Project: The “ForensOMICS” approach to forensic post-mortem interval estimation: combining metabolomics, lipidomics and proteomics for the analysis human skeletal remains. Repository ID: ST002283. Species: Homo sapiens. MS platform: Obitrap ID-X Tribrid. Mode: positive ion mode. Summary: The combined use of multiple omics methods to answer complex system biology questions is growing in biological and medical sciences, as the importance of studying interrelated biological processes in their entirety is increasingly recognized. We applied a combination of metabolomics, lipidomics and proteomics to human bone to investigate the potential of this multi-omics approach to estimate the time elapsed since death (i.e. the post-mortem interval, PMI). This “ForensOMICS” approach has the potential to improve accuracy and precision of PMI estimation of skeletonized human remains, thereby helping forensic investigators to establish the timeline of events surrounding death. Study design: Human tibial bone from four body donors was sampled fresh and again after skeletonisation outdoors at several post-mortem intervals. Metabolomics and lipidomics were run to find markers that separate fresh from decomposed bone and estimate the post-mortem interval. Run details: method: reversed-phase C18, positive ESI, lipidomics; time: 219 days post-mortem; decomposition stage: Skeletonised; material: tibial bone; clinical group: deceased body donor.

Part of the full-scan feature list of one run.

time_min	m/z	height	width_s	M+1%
11.40	409.3718	1.7e5	13	-
11.41	637.1134	3.0e5	9	-
11.41	804.7062	2.2e5	17	-
11.41	674.5010	2.1e5	22	-
11.41	641.7772	2.0e5	5	-
11.41	616.5809	2.0e5	8	-
11.41	651.7893	2.0e5	21	-
11.41	461.3634	1.9e5	5	-
11.41	650.6445	1.8e5	3	-
11.41	552.4828	1.6e5	64	-
11.42	885.6711	5.6e5	6	50
11.43	786.6958	6.0e5	9	-
11.43	863.6882	2.8e5	6	74
11.43	814.7262	2.6e5	10	-
11.43	769.7085	1.8e5	6	-
11.44	923.7673	2.0e5	8	47
11.44	842.7022	1.8e5	3	-
11.44	511.4392	1.7e5	21	-
11.45	771.6459	1.8e5	6	-
11.46	946.8413	7.1e5	7	58
11.46	651.6067	6.3e5	6	45
11.46	714.6751	6.1e5	5	58
11.46	919.8125	6.0e5	6	-
11.46	686.6436	5.5e5	4	34
11.46	787.6985	4.7e5	6	-
11.46	736.6018	4.4e5	3	-
11.46	740.6755	4.0e5	5	42
11.46	866.7775	3.5e5	6	69
11.46	737.6051	3.5e5	2	-
11.46	669.6176	3.2e5	5	-
11.46	677.6223	3.2e5	6	51
11.46	857.7371	2.7e5	9	-
11.46	762.6873	2.5e5	10	-
11.46	797.6616	2.4e5	10	-
11.46	569.0684	1.8e5	5	-
11.46	730.5299	1.8e5	12	-
11.46	766.6401	1.8e5	10	-
11.46	558.4467	1.8e5	68	-
11.46	946.6532	1.8e5	18	-
11.46	429.4086	1.7e5	3	-
